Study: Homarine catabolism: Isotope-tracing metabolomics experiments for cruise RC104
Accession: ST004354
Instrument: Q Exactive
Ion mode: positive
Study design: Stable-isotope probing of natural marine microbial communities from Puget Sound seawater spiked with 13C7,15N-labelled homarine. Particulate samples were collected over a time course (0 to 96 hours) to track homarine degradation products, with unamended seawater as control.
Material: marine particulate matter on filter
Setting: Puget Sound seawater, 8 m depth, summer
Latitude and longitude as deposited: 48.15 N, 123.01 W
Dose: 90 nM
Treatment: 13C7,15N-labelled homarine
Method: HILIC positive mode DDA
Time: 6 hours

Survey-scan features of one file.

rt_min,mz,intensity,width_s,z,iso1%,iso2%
2.18,207.1046,1.2e4,11,-,-,-
2.18,109.0763,1.2e4,16,-,-,-
2.18,185.1284,1.2e4,13,-,-,-
2.18,245.1858,1.0e4,22,-,-,-
2.18,110.0967,9.1e3,14,-,-,-
2.18,428.2751,8.5e3,16,-,-,-
2.21,394.1705,4.9e4,17,1,20,-
2.21,195.1048,2.8e4,13,-,-,-
2.21,158.0923,2.2e4,18,-,-,-
2.21,214.1800,1.6e4,48,-,-,-
2.21,512.2699,1.3e4,7,-,-,-
2.21,430.2279,1.3e4,11,-,-,-
2.21,141.1134,1.1e4,30,-,-,-
2.21,131.1179,1.1e4,33,-,-,-
2.21,384.4026,1.0e4,16,-,-,-
2.21,386.2535,8.4e3,7,-,-,-
2.23,283.1385,3.5e4,11,-,-,-
2.23,306.1908,2.2e4,48,-,-,-
2.23,315.2640,2.1e4,19,-,-,-
2.23,181.0970,2.0e4,18,-,-,-
2.23,212.1282,1.6e4,29,-,-,-
2.23,137.0960,1.3e4,10,-,-,-
2.23,201.1597,1.3e4,14,-,-,-
2.23,357.2857,1.1e4,13,-,-,-
2.25,159.1127,1.7e4,19,-,-,-
2.25,265.1279,1.1e4,10,-,-,-
2.25,386.2378,9.5e3,10,-,-,-
2.28,305.2319,1.7e4,9,-,-,-
2.28,66.0345,1.3e4,20,-,-,-
2.28,243.1225,9.4e3,10,-,-,-
2.30,407.3112,3.2e4,12,-,-,-
2.30,386.2017,2.8e4,11,-,-,-
2.30,86.0844,1.4e4,22,-,-,-
2.33,100.1124,4.3e4,18,-,-,-
2.33,329.1204,2.6e4,9,-,-,-
2.33,298.1394,2.3e4,12,-,-,-
2.33,350.2897,2.1e4,7,-,-,-
2.33,398.2897,1.9e4,26,-,-,-
2.33,339.1647,1.6e4,6,-,-,-
2.33,112.0759,1.4e4,94,-,-,-
2.35,288.1439,5.0e4,9,-,-,-
2.35,151.0865,4.7e4,26,-,-,-
2.35,351.2162,4.1e4,13,-,-,-
2.35,446.2593,2.9e4,9,-,-,-
2.35,343.1973,2.1e4,9,-,-,-
2.38,362.2533,5.8e4,13,-,-,-
2.38,368.2428,4.2e4,11,-,-,-
2.38,272.2329,4.1e4,11,-,-,-
2.38,211.0963,4.0e4,6,-,-,-
2.38,102.0917,4.0e4,33,-,-,-
2.38,132.0655,3.8e4,17,-,-,-
2.38,129.1023,3.7e4,19,-,-,-
2.38,412.2689,3.6e4,8,-,-,-
2.38,222.1334,2.9e4,7,-,-,-
2.38,264.1802,2.3e4,8,-,-,-
2.38,320.2428,2.1e4,7,-,-,-
2.38,109.0651,1.9e4,47,-,-,-
2.38,276.1439,1.8e4,18,-,-,-
2.38,209.1647,1.8e4,11,-,-,-
2.38,342.2120,1.8e4,16,-,-,-
2.38,344.2540,1.8e4,8,-,-,-
2.38,231.0860,1.7e4,7,-,-,-
2.38,332.2064,1.7e4,12,-,-,-
2.38,368.1911,1.6e4,15,-,-,-
2.38,125.0961,1.5e4,42,-,-,-
2.38,172.9708,1.4e4,20,-,-,-
2.38,382.2066,1.3e4,15,-,-,-
2.38,189.0424,1.1e4,9,-,-,-
2.38,98.0604,9.6e3,33,-,-,-
2.40,244.1541,6.2e4,6,-,-,-
2.40,398.2016,6.1e4,6,-,-,-
2.40,326.1805,6.0e4,5,-,-,-
2.40,184.1695,5.6e4,6,-,-,-
2.40,254.1594,5.0e4,8,-,-,-
2.40,296.1701,5.0e4,6,-,-,-
2.40,294.1542,4.7e4,6,-,-,-
2.40,169.0858,4.6e4,6,-,-,-
2.40,275.1123,4.6e4,9,-,-,-
2.40,310.1493,4.4e4,9,-,-,-
2.40,170.1538,4.3e4,4,-,-,-
2.40,365.1950,4.3e4,6,-,-,-
2.40,91.0547,4.3e4,49,-,-,-
2.40,138.0913,4.2e4,22,-,-,-
2.40,246.1698,4.1e4,19,-,-,-
2.40,303.2274,4.0e4,6,-,-,-
2.40,410.2016,3.7e4,8,-,-,-
2.40,334.2219,3.7e4,8,-,-,-
2.40,274.1646,3.6e4,10,-,-,-
2.40,243.1701,3.6e4,22,-,-,-
2.40,148.0967,3.5e4,9,-,-,-
2.40,97.0652,3.5e4,13,-,-,-
2.40,260.1853,3.4e4,6,-,-,-
2.40,285.2282,3.4e4,12,-,-,-
2.40,200.1280,3.2e4,9,-,-,-
2.40,180.1018,3.1e4,6,-,-,-
2.40,290.1958,3.0e4,18,-,-,-
2.40,370.2584,2.8e4,8,-,-,-
2.40,230.1384,2.8e4,8,-,-,-
2.40,290.1593,2.8e4,9,-,-,-
2.40,107.0858,2.8e4,38,-,-,-
